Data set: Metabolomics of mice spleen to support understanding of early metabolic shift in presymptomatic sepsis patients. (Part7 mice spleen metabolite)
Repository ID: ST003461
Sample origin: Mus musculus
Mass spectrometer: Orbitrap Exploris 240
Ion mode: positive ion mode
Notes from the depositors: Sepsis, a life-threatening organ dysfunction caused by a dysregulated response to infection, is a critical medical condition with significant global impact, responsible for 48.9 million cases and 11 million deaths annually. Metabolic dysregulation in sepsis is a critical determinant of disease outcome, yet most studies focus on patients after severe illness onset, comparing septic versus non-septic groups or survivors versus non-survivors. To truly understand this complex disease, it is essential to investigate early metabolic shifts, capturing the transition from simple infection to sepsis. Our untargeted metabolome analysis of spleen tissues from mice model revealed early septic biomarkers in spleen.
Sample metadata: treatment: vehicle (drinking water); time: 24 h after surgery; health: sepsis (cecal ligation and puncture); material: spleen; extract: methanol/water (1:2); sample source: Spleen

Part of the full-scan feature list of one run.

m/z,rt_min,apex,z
73.065,8.81,7.7e6,-
435.302,8.81,7.2e6,1
359.288,8.81,2.7e6,1
825.632,8.81,2.4e6,1
847.614,8.81,2.2e6,1
395.309,8.81,2.1e6,1
358.282,8.81,1.9e6,-
315.301,8.82,1.7e6,1
371.240,8.85,1.7e7,1
331.248,8.85,9.5e6,1
313.143,8.86,8.2e6,1
91.054,8.86,3.6e6,1
335.125,8.86,1.6e6,1
205.086,8.87,5.3e6,1
149.023,8.88,7.2e6,1
279.159,8.89,6.3e6,-
244.227,8.89,5.7e6,1
361.222,8.92,1.9e6,1
259.190,8.93,5.4e6,1
185.117,8.93,2.2e6,-
200.201,8.95,1.1e7,1
149.023,8.98,1.6e7,1
279.159,8.98,1.4e7,1
205.086,8.98,1.3e7,1
163.039,8.98,4.2e6,1
301.141,8.98,3.1e6,1
87.080,9.01,2.4e7,-
297.204,9.05,2.7e6,1
257.211,9.07,4.3e6,1
191.086,9.07,2.0e6,1
366.285,9.08,1.1e7,1
371.240,9.09,6.7e7,1
331.248,9.09,4.0e7,1
87.080,9.09,2.8e7,-
349.258,9.09,1.4e7,1
387.214,9.09,3.7e6,1
380.301,9.10,2.4e6,-
87.080,9.17,2.6e7,-
440.268,9.19,2.6e6,1
336.311,9.20,2.3e6,1
443.205,9.20,1.7e6,1
273.185,9.23,1.5e6,1
399.235,9.26,4.0e6,1
359.243,9.26,2.1e6,1
297.204,9.27,4.5e7,1
87.080,9.27,2.8e7,-
257.211,9.27,2.7e7,1
275.222,9.27,2.0e7,1
571.418,9.27,2.6e6,1
313.178,9.27,2.4e6,1
183.174,9.27,2.3e6,1
460.294,9.28,3.4e6,1
380.337,9.28,3.2e6,1
251.201,9.30,3.8e6,1
424.363,9.36,3.8e6,1
504.320,9.36,3.5e6,1
382.301,9.42,1.6e6,-
468.390,9.43,4.4e6,1
427.267,9.43,2.9e6,1
422.311,9.43,2.0e6,1
548.346,9.43,1.6e6,1
381.298,9.45,6.6e6,-
359.316,9.45,4.3e6,1
87.080,9.48,2.8e7,-
512.416,9.49,2.7e6,1
101.096,9.52,5.5e6,-
609.380,9.52,1.6e6,2
587.366,9.53,1.9e6,2
565.353,9.54,2.1e6,2
87.080,9.56,2.8e7,-
247.227,9.56,2.6e6,1
403.233,9.56,2.4e6,1
543.340,9.56,2.3e6,2
521.327,9.58,2.4e6,2
499.314,9.59,2.3e6,2
477.301,9.60,1.6e6,2
325.199,9.62,1.9e6,1
427.267,9.67,2.7e6,1
287.222,9.69,2.0e7,1
245.175,9.69,5.7e6,1
309.204,9.69,1.9e6,1
217.143,9.69,1.6e6,1
87.080,9.71,2.9e7,-
69.070,9.71,1.6e6,-
199.169,9.73,2.2e7,1
111.117,9.73,1.0e7,1
304.248,9.73,7.3e6,1
87.080,9.80,2.6e7,-
87.080,9.87,2.6e7,-
87.080,9.91,2.7e7,-
485.811,9.95,2.5e6,-
294.920,9.95,1.5e6,-
87.080,9.97,2.7e7,-
101.096,10.01,5.4e6,-
544.340,10.03,5.8e6,1
520.340,10.04,2.6e6,1
402.358,10.04,2.0e6,1
87.080,10.13,2.7e7,-
87.080,10.15,2.6e7,-
251.047,10.28,6.6e6,1
87.080,10.33,2.6e7,-
101.096,10.33,5.5e6,-
87.080,10.45,2.6e7,-
101.096,10.45,5.3e6,-
87.080,10.46,2.6e7,-
87.080,10.50,2.7e7,-
73.065,10.51,6.3e6,-
101.096,10.51,5.1e6,-
72.081,10.52,5.0e6,-
101.096,10.56,5.3e6,-
87.080,10.58,2.6e7,-
72.081,10.61,5.1e6,-
73.065,10.79,6.4e6,-
101.096,10.80,5.4e6,-
87.080,10.95,2.7e7,-
87.080,11.07,2.6e7,-
391.284,11.11,3.0e6,1
275.258,11.20,2.1e6,1
654.332,11.21,1.7e6,1
87.080,11.22,2.7e7,-
73.065,11.22,6.4e6,-
101.096,11.25,5.3e6,-
682.290,11.27,2.2e6,-
87.080,11.46,2.8e7,-
73.065,11.46,6.6e6,-
101.096,11.52,5.4e6,-
73.065,11.54,6.2e6,-
87.080,11.61,2.7e7,-
87.080,11.66,2.6e7,-
73.065,11.78,6.2e6,-
87.080,11.83,2.6e7,-
87.080,11.85,2.7e7,-
73.065,12.07,6.4e6,-
101.096,12.07,5.3e6,-
101.096,12.14,5.2e6,-
87.080,12.16,2.6e7,-
256.263,12.19,4.3e6,1
87.080,12.37,2.7e7,-
73.065,12.41,6.3e6,-
87.080,12.45,2.7e7,-
87.080,12.56,2.7e7,-
101.096,12.56,5.3e6,-
101.096,12.63,5.2e6,-
73.065,12.64,6.4e6,-
101.096,12.69,5.1e6,-
101.096,12.80,5.1e6,-
73.065,12.84,6.3e6,-
72.081,12.90,4.9e6,-
101.096,12.98,5.4e6,-
87.080,13.00,2.7e7,-
353.266,13.02,2.4e7,1
73.065,13.02,6.5e6,-
369.240,13.02,2.1e6,1
331.284,13.03,1.6e7,1
313.274,13.03,7.5e6,1
348.311,13.03,3.4e6,1
87.080,13.08,2.7e7,-
101.096,13.08,5.4e6,-
72.081,13.16,4.5e6,-
101.096,13.18,5.1e6,-
73.065,13.19,6.2e6,-
72.081,13.23,4.9e6,-
101.096,13.30,5.2e6,-
73.065,13.34,5.9e6,-
87.080,13.35,2.7e7,-
73.065,13.38,6.2e6,-
87.080,13.49,2.7e7,-
101.096,13.49,5.3e6,-
87.080,13.53,2.6e7,-
101.096,13.53,5.1e6,-
72.081,13.54,4.9e6,-
87.080,13.57,2.6e7,-
72.081,13.67,4.5e6,-
87.080,13.68,2.7e7,-
101.096,13.73,5.2e6,-
101.096,13.81,5.1e6,-
87.080,13.94,2.7e7,-
101.096,13.95,5.4e6,-
101.096,14.03,5.3e6,-
163.977,14.06,1.7e6,-
485.811,14.06,1.7e6,-
101.096,14.07,5.3e6,-
101.096,14.18,5.3e6,-
101.096,14.27,5.1e6,-
87.080,14.28,2.6e7,-
87.080,14.34,2.6e7,-
72.081,14.36,5.0e6,-
101.096,14.44,5.3e6,-
87.080,14.51,2.5e7,-
312.326,14.65,3.0e6,1
485.811,14.67,2.3e6,-
87.080,14.69,2.6e7,-
101.096,14.72,5.2e6,-
101.096,14.91,5.3e6,-
485.811,14.91,3.7e6,-
503.822,14.91,2.0e6,-
294.920,14.91,1.8e6,-
163.977,14.91,1.5e6,-
